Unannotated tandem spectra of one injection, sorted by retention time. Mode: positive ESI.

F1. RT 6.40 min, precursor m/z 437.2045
84.048 : 236
120.071 : 157
126.059 : 999
130.054 : 236
138.057 : 157
170.098 : 157
182.049 : 157
186.084 : 157
199.079 : 236
204.091 : 393
216.102 : 314
217.089 : 756
234.118 : 236
389.227 : 157

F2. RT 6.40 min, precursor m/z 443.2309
42.957 : 200
70.069 : 599
98.038 : 200
104.971 : 200
116.080 : 599
171.122 : 400
181.101 : 999
199.112 : 400
227.116 : 599
231.101 : 400
310.155 : 999
328.167 : 599
340.924 : 400
430.873 : 400

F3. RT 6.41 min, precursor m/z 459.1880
123.054 : 84
143.037 : 42
226.082 : 42
239.079 : 42
243.101 : 105
256.091 : 42
339.136 : 203
340.123 : 42
358.133 : 105
362.200 : 42
397.186 : 42
415.164 : 42
441.179 : 63
459.192 : 999

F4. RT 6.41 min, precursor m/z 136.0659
65.015 : 52
67.034 : 52
91.057 : 52
92.027 : 172
94.044 : 104
109.055 : 78
119.039 : 999
136.063 : 217

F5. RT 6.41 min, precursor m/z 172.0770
44.048 : 112
45.046 : 224
54.033 : 112
56.051 : 782
82.031 : 999
83.064 : 224
84.048 : 224
96.070 : 224
100.042 : 852
110.024 : 337
117.067 : 224
119.036 : 337
124.093 : 224
128.039 : 449

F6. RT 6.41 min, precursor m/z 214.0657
43.985 : 120
47.998 : 120
54.927 : 120
56.045 : 120
56.966 : 240
68.985 : 120
70.066 : 999
71.073 : 240
72.082 : 120
77.039 : 120
81.074 : 120
111.073 : 240
112.042 : 240
116.077 : 360

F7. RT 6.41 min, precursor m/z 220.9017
42.033 : 200
62.930 : 799
70.072 : 200
72.082 : 200
88.025 : 200
102.973 : 200
114.094 : 200
129.107 : 200
132.041 : 200
134.077 : 200
151.866 : 999
189.096 : 599
204.123 : 599
207.883 : 599

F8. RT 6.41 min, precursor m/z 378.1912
62.931 : 70
64.930 : 70
69.015 : 70
70.067 : 70
84.083 : 140
110.074 : 351
134.098 : 210
135.078 : 140
153.865 : 281
178.095 : 140
181.869 : 281
199.875 : 140
209.876 : 281
223.116 : 999

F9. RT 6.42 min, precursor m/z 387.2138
70.067 : 458
80.052 : 305
97.035 : 305
123.059 : 610
133.055 : 305
203.154 : 305
216.996 : 305
223.110 : 458
256.068 : 305
300.134 : 305
328.033 : 305
329.023 : 305
346.058 : 458
387.214 : 999

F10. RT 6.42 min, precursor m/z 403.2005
70.066 : 999
87.057 : 234
112.088 : 351
116.070 : 351
159.079 : 234
171.127 : 234
175.133 : 234
199.124 : 351
228.134 : 234
255.158 : 234
256.163 : 234
265.111 : 234
288.160 : 234
306.156 : 234

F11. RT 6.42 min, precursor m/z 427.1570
70.071 : 122
84.048 : 245
97.020 : 122
102.023 : 122
110.021 : 245
118.091 : 122
126.039 : 122
129.108 : 245
130.057 : 367
136.066 : 367
145.037 : 245
250.104 : 999
298.107 : 367
403.230 : 245

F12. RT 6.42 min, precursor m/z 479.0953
70.063 : 41
103.010 : 41
111.969 : 41
136.073 : 41
146.066 : 41
154.115 : 41
165.932 : 41
171.078 : 41
172.079 : 41
271.024 : 82
302.058 : 82
321.151 : 82
346.048 : 999
399.143 : 82

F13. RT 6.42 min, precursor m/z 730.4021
72.082 : 333
93.919 : 333
94.946 : 333
147.191 : 333
177.198 : 333
240.760 : 333
286.857 : 333
341.137 : 333
346.040 : 999
347.008 : 333
374.053 : 333
377.000 : 333
423.212 : 333
448.745 : 333

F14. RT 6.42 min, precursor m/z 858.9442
57.951 : 33
65.039 : 66
193.972 : 33
278.047 : 33
319.034 : 33
330.092 : 66
345.084 : 33
348.082 : 33
374.042 : 33
431.261 : 33
432.301 : 33
713.072 : 66
730.409 : 66
858.945 : 999

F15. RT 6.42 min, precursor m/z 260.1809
46.067 : 82
70.067 : 999
71.061 : 123
72.085 : 82
86.105 : 82
88.091 : 123
98.977 : 306
100.076 : 82
104.112 : 163
106.113 : 123
115.087 : 204
116.072 : 123
127.008 : 123
173.098 : 204

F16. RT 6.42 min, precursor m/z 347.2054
44.050 : 385
60.045 : 481
84.083 : 935
101.111 : 385
129.104 : 999
130.089 : 724
147.121 : 822
156.070 : 385
183.086 : 289
199.118 : 289
200.983 : 289
218.159 : 385
234.155 : 736
347.207 : 710

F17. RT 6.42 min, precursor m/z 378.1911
46.062 : 57
47.900 : 57
70.053 : 57
84.085 : 57
94.031 : 57
102.057 : 57
104.105 : 57
110.071 : 114
130.084 : 114
134.108 : 114
135.081 : 171
177.113 : 114
179.117 : 171
223.116 : 999

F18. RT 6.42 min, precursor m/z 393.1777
70.066 : 250
84.043 : 500
87.059 : 250
109.096 : 250
110.031 : 500
111.040 : 250
119.157 : 250
126.058 : 999
127.872 : 250
144.069 : 250
151.013 : 250
156.022 : 250
334.895 : 500
352.060 : 500

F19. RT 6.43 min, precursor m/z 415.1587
69.913 : 73
70.077 : 73
110.072 : 147
123.057 : 455
143.032 : 147
199.118 : 147
212.070 : 147
220.079 : 221
225.088 : 147
243.112 : 221
295.116 : 999
318.181 : 147
397.152 : 147
398.127 : 147

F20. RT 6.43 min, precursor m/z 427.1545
84.048 : 195
84.905 : 65
97.036 : 65
101.061 : 65
118.085 : 65
129.056 : 65
130.052 : 195
136.066 : 999
145.036 : 65
156.079 : 65
161.014 : 65
250.104 : 351
298.105 : 130
415.153 : 325

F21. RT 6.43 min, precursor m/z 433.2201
70.069 : 114
112.090 : 114
116.072 : 114
130.054 : 114
158.101 : 229
175.123 : 286
195.091 : 114
213.094 : 114
241.092 : 171
273.125 : 340
278.111 : 114
290.149 : 114
398.172 : 171
433.222 : 999

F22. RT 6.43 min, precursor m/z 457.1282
95.062 : 92
99.046 : 184
117.064 : 92
136.065 : 92
156.087 : 92
175.123 : 277
243.099 : 277
307.897 : 184
341.132 : 184
359.152 : 369
414.108 : 184
430.865 : 184
433.231 : 184
439.121 : 999

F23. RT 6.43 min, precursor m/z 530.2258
115.061 : 64
143.072 : 64
144.074 : 64
147.889 : 64
168.124 : 64
359.141 : 128
374.042 : 192
410.182 : 128
411.159 : 128
415.193 : 128
453.545 : 128
457.116 : 128
468.222 : 128
530.228 : 999

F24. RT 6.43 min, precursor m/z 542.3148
70.042 : 45
75.059 : 45
112.149 : 45
122.127 : 45
136.063 : 180
172.934 : 45
174.059 : 45
183.082 : 45
301.206 : 90
372.242 : 90
458.136 : 90
524.106 : 90
530.237 : 135
542.315 : 999

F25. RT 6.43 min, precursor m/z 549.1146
76.038 : 89
112.027 : 178
140.019 : 178
168.016 : 89
169.049 : 89
169.887 : 89
197.051 : 178
215.062 : 178
243.049 : 999
287.043 : 178
295.096 : 178
309.050 : 178
384.095 : 267
542.324 : 267

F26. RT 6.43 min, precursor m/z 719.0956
114.963 : 243
140.932 : 121
147.913 : 121
195.935 : 121
233.848 : 121
243.057 : 121
244.180 : 121
287.047 : 121
305.048 : 121
317.973 : 121
330.690 : 121
336.058 : 121
390.031 : 243
719.104 : 999

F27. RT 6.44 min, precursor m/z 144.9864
62.931 : 999
103.957 : 79
131.965 : 142

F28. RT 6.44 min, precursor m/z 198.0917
43.020 : 51
44.049 : 59
48.012 : 51
49.905 : 51
54.987 : 118
62.930 : 492
98.977 : 999
102.056 : 59
110.071 : 118
131.967 : 118
134.015 : 59
138.052 : 118
145.158 : 59
153.073 : 118

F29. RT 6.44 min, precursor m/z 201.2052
44.013 : 82
45.032 : 82
46.037 : 82
49.061 : 82
73.059 : 123
74.067 : 766
92.099 : 696
93.083 : 945
94.111 : 999
98.980 : 205
99.982 : 164
122.139 : 123
166.164 : 841
184.183 : 514

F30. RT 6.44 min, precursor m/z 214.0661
56.965 : 749
57.071 : 500
70.066 : 749
71.071 : 999
72.085 : 500
83.061 : 250
84.080 : 500
92.100 : 250
93.101 : 250
94.110 : 250
95.063 : 500
98.977 : 250
116.075 : 500
166.164 : 500

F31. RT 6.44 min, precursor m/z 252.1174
68.049 : 270
69.036 : 203
84.046 : 573
85.031 : 270
86.062 : 203
87.046 : 270
96.048 : 203
98.061 : 338
104.074 : 203
114.055 : 430
116.069 : 203
124.080 : 270
128.073 : 203
206.110 : 999

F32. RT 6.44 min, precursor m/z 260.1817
46.065 : 132
70.067 : 999
71.064 : 88
84.045 : 145
88.088 : 295
98.978 : 190
104.107 : 220
115.090 : 88
116.075 : 88
127.006 : 88
156.068 : 88
172.116 : 115
173.099 : 165
212.115 : 111

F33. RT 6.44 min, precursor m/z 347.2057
60.045 : 190
74.061 : 548
84.083 : 999
115.037 : 190
129.105 : 477
130.092 : 501
147.118 : 799
155.090 : 253
156.068 : 190
171.120 : 190
183.079 : 190
218.159 : 253
234.151 : 253
311.188 : 190

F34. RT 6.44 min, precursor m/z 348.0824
40.961 : 48
69.035 : 48
84.083 : 32
85.031 : 32
97.029 : 48
98.985 : 105
115.042 : 48
129.104 : 48
130.089 : 64
136.066 : 999
147.120 : 48
148.122 : 32
164.997 : 32
216.109 : 32

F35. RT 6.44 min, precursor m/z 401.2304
70.066 : 137
112.091 : 125
115.087 : 118
116.075 : 251
130.052 : 115
140.086 : 118
251.120 : 57
255.154 : 175
258.169 : 83
286.160 : 305
304.172 : 222
342.184 : 60
383.217 : 63
401.229 : 999

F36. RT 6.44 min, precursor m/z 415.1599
70.069 : 33
116.072 : 26
123.056 : 80
143.035 : 26
195.044 : 26
212.074 : 48
226.076 : 33
243.108 : 70
295.118 : 246
304.175 : 46
397.149 : 33
398.127 : 33
401.226 : 105
415.162 : 999

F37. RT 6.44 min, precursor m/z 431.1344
42.905 : 47
70.063 : 47
116.074 : 47
123.053 : 47
126.837 : 94
129.105 : 94
130.035 : 47
136.065 : 47
147.089 : 47
259.077 : 142
295.128 : 94
311.086 : 94
415.156 : 604
431.136 : 999

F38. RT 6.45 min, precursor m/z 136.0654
43.020 : 35
65.016 : 138
66.036 : 35
67.032 : 104
68.916 : 35
76.029 : 35
82.038 : 69
91.058 : 104
92.026 : 336
94.043 : 138
109.053 : 69
118.069 : 69
119.040 : 999
136.068 : 330

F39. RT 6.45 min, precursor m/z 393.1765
42.976 : 39
71.071 : 39
72.082 : 39
84.046 : 158
86.867 : 39
110.025 : 118
126.061 : 999
138.062 : 118
156.037 : 118
168.075 : 79
173.060 : 158
186.088 : 79
190.087 : 118
204.091 : 158

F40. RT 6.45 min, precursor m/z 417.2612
60.084 : 298
70.069 : 298
86.101 : 298
116.074 : 298
130.088 : 595
147.116 : 298
149.825 : 298
175.127 : 595
183.119 : 298
189.164 : 999
203.151 : 298
215.141 : 298
288.218 : 446
304.175 : 446

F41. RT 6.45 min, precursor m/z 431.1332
69.017 : 46
70.080 : 46
105.867 : 46
110.061 : 46
111.045 : 46
129.099 : 46
130.062 : 46
142.958 : 46
156.949 : 46
157.859 : 46
311.084 : 93
370.994 : 93
417.289 : 186
431.136 : 999

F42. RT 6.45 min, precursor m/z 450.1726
70.067 : 500
84.057 : 250
102.058 : 500
145.049 : 250
146.061 : 500
169.093 : 250
174.069 : 250
198.199 : 250
200.939 : 250
241.096 : 500
259.105 : 500
344.035 : 500
390.015 : 749
431.145 : 999

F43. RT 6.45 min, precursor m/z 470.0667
59.904 : 91
70.071 : 91
72.083 : 91
84.081 : 91
97.029 : 91
106.020 : 91
125.160 : 91
136.063 : 999
141.102 : 91
170.059 : 91
187.115 : 182
213.092 : 182
330.080 : 182
348.079 : 363

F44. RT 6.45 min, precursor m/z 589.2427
180.092 : 999
374.059 : 49
386.222 : 32
509.101 : 49
527.116 : 98

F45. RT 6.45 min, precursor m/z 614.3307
180.094 : 505
213.138 : 505
231.041 : 337
310.185 : 337
355.089 : 337
356.080 : 505
357.091 : 337
409.090 : 337
411.237 : 999
414.246 : 337
485.135 : 337
527.094 : 337
539.148 : 337
596.743 : 337

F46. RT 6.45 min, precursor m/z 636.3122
70.063 : 28
84.085 : 28
123.053 : 28
156.960 : 28
164.876 : 28
166.867 : 28
194.891 : 28
207.166 : 28
226.190 : 28
285.861 : 28
330.077 : 55
411.242 : 55
614.290 : 55
636.313 : 999

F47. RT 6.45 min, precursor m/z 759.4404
127.836 : 15
149.991 : 15
223.856 : 29
281.060 : 15
282.055 : 29
308.126 : 15
326.952 : 15
395.739 : 15
403.403 : 15
416.058 : 15
504.137 : 29
615.391 : 29
636.330 : 44
759.448 : 999

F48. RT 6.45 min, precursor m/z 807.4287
75.014 : 27
83.967 : 27
120.909 : 27
142.161 : 27
147.833 : 27
164.930 : 27
177.085 : 27
227.988 : 27
291.688 : 27
302.733 : 27
304.047 : 27
557.298 : 80
759.444 : 388
807.437 : 999

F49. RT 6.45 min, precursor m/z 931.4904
183.052 : 28
190.976 : 28
201.966 : 28
221.248 : 28
232.106 : 28
236.834 : 28
242.987 : 28
267.218 : 28
284.980 : 28
701.039 : 57
807.449 : 267
807.932 : 57
928.580 : 57
931.477 : 999

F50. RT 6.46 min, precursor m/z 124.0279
41.029 : 31
42.035 : 999
42.946 : 31
44.050 : 31
44.977 : 31
56.052 : 93
64.928 : 62
68.052 : 31
78.036 : 31
79.038 : 31
81.057 : 93
82.997 : 62
96.071 : 62
111.011 : 62

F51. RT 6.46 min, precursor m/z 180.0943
41.039 : 250
43.021 : 250
45.034 : 500
55.017 : 250
56.048 : 250
56.967 : 999
59.999 : 250
68.043 : 250
69.031 : 250
77.016 : 250
79.032 : 250
80.053 : 250
134.100 : 500
151.074 : 500

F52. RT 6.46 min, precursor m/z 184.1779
45.035 : 251
56.051 : 35
60.081 : 77
71.075 : 411
80.976 : 68
83.000 : 50
86.097 : 999
98.986 : 599
104.110 : 57
111.005 : 44
125.004 : 898
166.071 : 61

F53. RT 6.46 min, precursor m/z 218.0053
42.066 : 161
43.018 : 161
44.053 : 161
55.019 : 161
60.089 : 161
62.025 : 161
84.081 : 645
85.031 : 807
86.100 : 484
98.987 : 999
103.043 : 323
119.086 : 323
125.003 : 645
145.083 : 323

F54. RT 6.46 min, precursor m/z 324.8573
63.065 : 87
76.023 : 87
84.045 : 87
85.032 : 87
96.048 : 87
111.073 : 87
124.164 : 87
138.070 : 173
168.073 : 173
179.026 : 173
244.058 : 173
270.805 : 173
288.824 : 173
298.816 : 999

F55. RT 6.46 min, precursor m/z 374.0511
57.085 : 666
70.066 : 333
84.081 : 666
86.087 : 333
101.019 : 999
111.095 : 333
116.068 : 333
119.901 : 666
129.104 : 333
130.052 : 333
142.050 : 666
199.091 : 666
227.979 : 666
298.816 : 666

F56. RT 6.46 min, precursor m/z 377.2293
100.050 : 116
115.086 : 116
116.072 : 116
130.093 : 116
157.109 : 116
158.097 : 332
159.074 : 174
175.122 : 864
203.067 : 116
257.077 : 116
259.152 : 411
315.190 : 231
333.190 : 174
377.230 : 999

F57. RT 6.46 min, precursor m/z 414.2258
46.066 : 500
70.069 : 999
110.076 : 750
147.116 : 250
155.090 : 250
158.103 : 500
167.098 : 250
173.099 : 500
195.094 : 500
203.169 : 500
246.102 : 500
286.186 : 500
359.176 : 500
377.224 : 500

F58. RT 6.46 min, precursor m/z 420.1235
70.065 : 200
72.078 : 200
76.024 : 599
84.047 : 200
109.075 : 200
113.026 : 400
122.080 : 200
130.049 : 200
162.032 : 400
179.053 : 999
233.060 : 400
244.181 : 400
245.073 : 400
246.110 : 400

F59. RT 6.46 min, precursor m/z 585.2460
70.070 : 500
86.101 : 500
86.918 : 500
88.062 : 500
101.975 : 500
111.922 : 500
122.076 : 500
152.811 : 500
153.984 : 500
156.075 : 500
158.021 : 500
181.027 : 500
278.092 : 999
524.007 : 999

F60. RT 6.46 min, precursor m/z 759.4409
59.048 : 25
89.067 : 13
93.012 : 13
113.883 : 13
201.258 : 13
207.023 : 13
280.102 : 13
281.067 : 13
296.136 : 13
314.148 : 13
430.092 : 25
504.122 : 25
585.237 : 25
759.441 : 999

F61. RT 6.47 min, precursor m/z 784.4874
43.901 : 42
72.079 : 42
214.253 : 42
219.065 : 42
220.229 : 42
232.983 : 42
244.139 : 42
253.207 : 42
258.146 : 42
305.350 : 42
315.175 : 42
470.299 : 83
759.444 : 880
784.492 : 999

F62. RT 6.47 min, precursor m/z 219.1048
44.053 : 455
51.000 : 57
56.050 : 57
61.064 : 57
65.928 : 57
70.065 : 115
84.047 : 999
85.031 : 172
98.979 : 230
102.057 : 230
130.056 : 115
148.069 : 115
156.077 : 115
176.148 : 115

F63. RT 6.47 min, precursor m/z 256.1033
45.034 : 95
56.051 : 95
60.084 : 95
70.069 : 95
86.097 : 692
89.061 : 143
104.109 : 999
123.059 : 191
124.063 : 95
125.003 : 415
153.862 : 239
166.064 : 638
184.086 : 95
209.880 : 325

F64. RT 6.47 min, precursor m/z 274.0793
47.950 : 49
56.049 : 245
58.065 : 49
70.064 : 49
82.981 : 49
84.047 : 393
86.098 : 98
98.987 : 275
102.057 : 999
104.110 : 868
125.004 : 147
166.073 : 98
180.984 : 98
256.096 : 98

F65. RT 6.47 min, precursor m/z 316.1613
59.081 : 40
59.976 : 40
70.066 : 999
76.935 : 40
84.048 : 119
90.056 : 79
102.056 : 79
116.077 : 79
122.069 : 79
187.117 : 79
199.119 : 159
201.095 : 119
227.110 : 119
245.124 : 159

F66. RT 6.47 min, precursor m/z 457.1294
43.913 : 151
70.066 : 302
81.032 : 151
97.075 : 151
102.027 : 151
129.107 : 453
156.088 : 302
243.099 : 302
359.147 : 453
396.125 : 302
414.123 : 302
430.868 : 453
439.119 : 999
446.735 : 302

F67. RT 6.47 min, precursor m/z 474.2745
72.079 : 122
116.074 : 122
129.104 : 999
141.107 : 61
164.948 : 61
183.221 : 61
192.819 : 61
230.151 : 305
323.179 : 244
327.138 : 122
337.722 : 122
341.200 : 122
359.142 : 122
439.128 : 122

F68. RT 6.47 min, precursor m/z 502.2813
46.065 : 151
139.916 : 75
146.140 : 75
155.032 : 75
173.104 : 151
199.111 : 151
230.160 : 151
258.067 : 302
323.184 : 151
325.345 : 151
368.036 : 226
415.188 : 151
474.273 : 226
502.281 : 999

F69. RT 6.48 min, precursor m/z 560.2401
81.008 : 107
133.060 : 54
136.068 : 161
144.987 : 54
153.873 : 54
183.955 : 54
204.033 : 54
348.088 : 161
408.204 : 161
423.363 : 107
440.189 : 214
502.275 : 214
542.109 : 107
560.235 : 999

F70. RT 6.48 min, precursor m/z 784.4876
72.083 : 74
85.084 : 37
95.913 : 37
151.919 : 37
258.158 : 37
315.255 : 37
321.091 : 37
348.077 : 37
364.123 : 37
372.064 : 37
462.393 : 37
560.235 : 110
627.397 : 74
784.489 : 999

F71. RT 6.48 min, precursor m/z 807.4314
59.042 : 16
86.091 : 16
139.896 : 16
186.011 : 16
203.780 : 16
223.163 : 33
359.160 : 49
413.223 : 33
549.289 : 33
557.279 : 65
699.388 : 33
784.508 : 99
784.933 : 33
807.437 : 999

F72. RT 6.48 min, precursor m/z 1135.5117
168.038 : 14
196.208 : 14
196.835 : 14
198.109 : 14
232.065 : 14
233.219 : 14
249.287 : 14
709.613 : 28
789.397 : 28
799.915 : 28
807.437 : 183
807.928 : 28
871.388 : 28
1135.514 : 999

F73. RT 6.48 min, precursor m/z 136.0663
55.032 : 64
65.018 : 64
67.036 : 32
82.041 : 32
91.061 : 64
92.027 : 350
93.056 : 32
94.044 : 128
109.052 : 64
117.061 : 64
119.039 : 999
129.996 : 32
136.066 : 535

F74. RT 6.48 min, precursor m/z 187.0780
56.047 : 250
68.052 : 500
70.067 : 500
76.029 : 250
80.047 : 250
82.046 : 250
84.045 : 999
88.022 : 250
93.043 : 250
95.110 : 250
119.037 : 749
123.073 : 500
136.061 : 500
142.037 : 500

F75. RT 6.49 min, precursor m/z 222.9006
45.035 : 200
62.928 : 200
64.928 : 400
80.031 : 200
84.082 : 200
88.023 : 799
91.054 : 400
98.977 : 599
112.054 : 799
134.033 : 400
149.025 : 799
153.860 : 999
181.871 : 400
207.047 : 400

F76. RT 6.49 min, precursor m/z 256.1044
40.960 : 35
45.034 : 106
58.065 : 71
60.082 : 141
70.067 : 71
71.076 : 71
86.097 : 589
98.987 : 141
104.107 : 999
123.065 : 106
124.058 : 106
125.004 : 580
166.067 : 233
184.082 : 141

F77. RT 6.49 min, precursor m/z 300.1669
45.036 : 70
70.066 : 999
71.089 : 70
84.082 : 70
86.067 : 70
89.060 : 70
98.062 : 70
104.107 : 211
124.063 : 70
126.061 : 70
129.014 : 70
151.106 : 141
203.110 : 837
282.163 : 141

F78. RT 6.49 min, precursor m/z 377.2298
70.070 : 190
112.090 : 124
116.072 : 245
130.092 : 222
158.099 : 239
175.121 : 999
203.108 : 245
254.138 : 164
259.150 : 191
276.180 : 102
333.204 : 300
342.192 : 111
359.213 : 175
360.199 : 150

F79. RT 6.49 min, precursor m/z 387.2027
70.065 : 999
84.043 : 79
141.105 : 544
169.104 : 384
173.098 : 169
175.120 : 79
184.082 : 106
201.096 : 450
219.106 : 106
298.156 : 170
302.058 : 79
315.185 : 79
333.197 : 106
377.232 : 132

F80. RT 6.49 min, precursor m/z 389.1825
70.066 : 999
74.061 : 238
84.082 : 238
129.107 : 475
130.092 : 238
131.082 : 238
141.080 : 119
159.081 : 357
171.116 : 238
191.078 : 238
199.120 : 238
201.092 : 357
290.146 : 238
389.182 : 238

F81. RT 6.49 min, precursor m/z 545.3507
70.069 : 41
159.030 : 41
167.099 : 41
168.075 : 41
181.099 : 41
185.980 : 41
260.207 : 81
286.148 : 81
341.153 : 81
347.243 : 122
348.082 : 81
501.320 : 81
527.338 : 81
545.356 : 999

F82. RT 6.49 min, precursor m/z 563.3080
72.080 : 79
74.877 : 79
84.085 : 159
86.097 : 159
87.094 : 79
129.104 : 318
215.126 : 159
246.196 : 159
258.065 : 159
260.153 : 238
377.243 : 238
446.209 : 238
545.352 : 397
563.302 : 999

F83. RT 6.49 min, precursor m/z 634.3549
70.070 : 41
123.832 : 20
133.062 : 20
173.121 : 20
185.090 : 20
186.097 : 20
208.853 : 20
246.187 : 20
258.112 : 102
377.232 : 41
557.988 : 41
563.326 : 41
564.644 : 61
634.357 : 999

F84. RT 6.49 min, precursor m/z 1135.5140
172.891 : 19
189.069 : 19
231.047 : 19
232.809 : 19
258.117 : 19
311.079 : 19
347.110 : 19
364.984 : 19
378.163 : 19
408.238 : 19
474.094 : 19
480.287 : 19
634.350 : 118
1135.498 : 999

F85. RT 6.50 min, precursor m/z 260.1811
46.067 : 149
70.067 : 999
71.061 : 199
72.082 : 99
86.101 : 99
88.093 : 149
97.080 : 99
98.980 : 513
104.112 : 272
106.110 : 99
114.070 : 99
116.075 : 199
124.999 : 99
173.098 : 149

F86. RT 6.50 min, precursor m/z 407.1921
44.053 : 200
70.066 : 400
125.073 : 400
126.058 : 999
133.063 : 799
155.092 : 400
186.080 : 400
187.078 : 599
204.101 : 599
216.993 : 400
258.065 : 400
303.063 : 400
308.933 : 400
347.049 : 400

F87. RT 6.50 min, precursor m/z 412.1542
86.101 : 235
126.061 : 235
144.022 : 235
152.073 : 235
162.023 : 470
179.045 : 235
198.083 : 353
199.059 : 235
216.092 : 999
234.110 : 353
245.066 : 470
262.140 : 353
269.151 : 235
291.078 : 353

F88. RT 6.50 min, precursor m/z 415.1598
70.066 : 282
110.072 : 70
111.077 : 70
123.056 : 211
140.024 : 70
142.057 : 70
155.083 : 141
166.049 : 141
171.113 : 70
177.943 : 70
246.099 : 141
295.123 : 211
397.149 : 141
415.164 : 999

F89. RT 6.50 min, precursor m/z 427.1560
47.031 : 75
80.032 : 75
84.048 : 75
86.097 : 75
97.035 : 75
121.990 : 75
130.051 : 999
136.061 : 575
148.129 : 75
152.854 : 75
163.055 : 75
250.099 : 637
298.102 : 149
415.156 : 149

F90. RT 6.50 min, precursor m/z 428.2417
115.090 : 347
116.075 : 520
136.065 : 999
141.107 : 347
169.104 : 347
184.080 : 867
195.091 : 347
197.099 : 347
250.099 : 347
251.111 : 347
256.093 : 347
281.130 : 347
313.177 : 520
368.033 : 520

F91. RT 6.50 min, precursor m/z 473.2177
84.053 : 102
102.057 : 102
126.059 : 604
129.112 : 102
156.084 : 507
204.095 : 102
225.104 : 153
235.094 : 153
236.077 : 153
252.112 : 326
253.102 : 576
263.138 : 102
270.132 : 999
353.169 : 102

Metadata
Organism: Homo sapiens
Acquired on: ABI Sciex 6600 TripleTOF
Preparation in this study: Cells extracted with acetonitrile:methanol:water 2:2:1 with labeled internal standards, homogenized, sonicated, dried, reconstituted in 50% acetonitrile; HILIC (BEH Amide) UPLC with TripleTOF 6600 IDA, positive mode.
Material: breast cancer cells
Strain: MCF-7
Genotype: YEATS8 knockdown
Sample: chromatography: Reversed phase; ACQUITY UPLC BEH Amide (100 x 2.1mm,1.7um)
Study: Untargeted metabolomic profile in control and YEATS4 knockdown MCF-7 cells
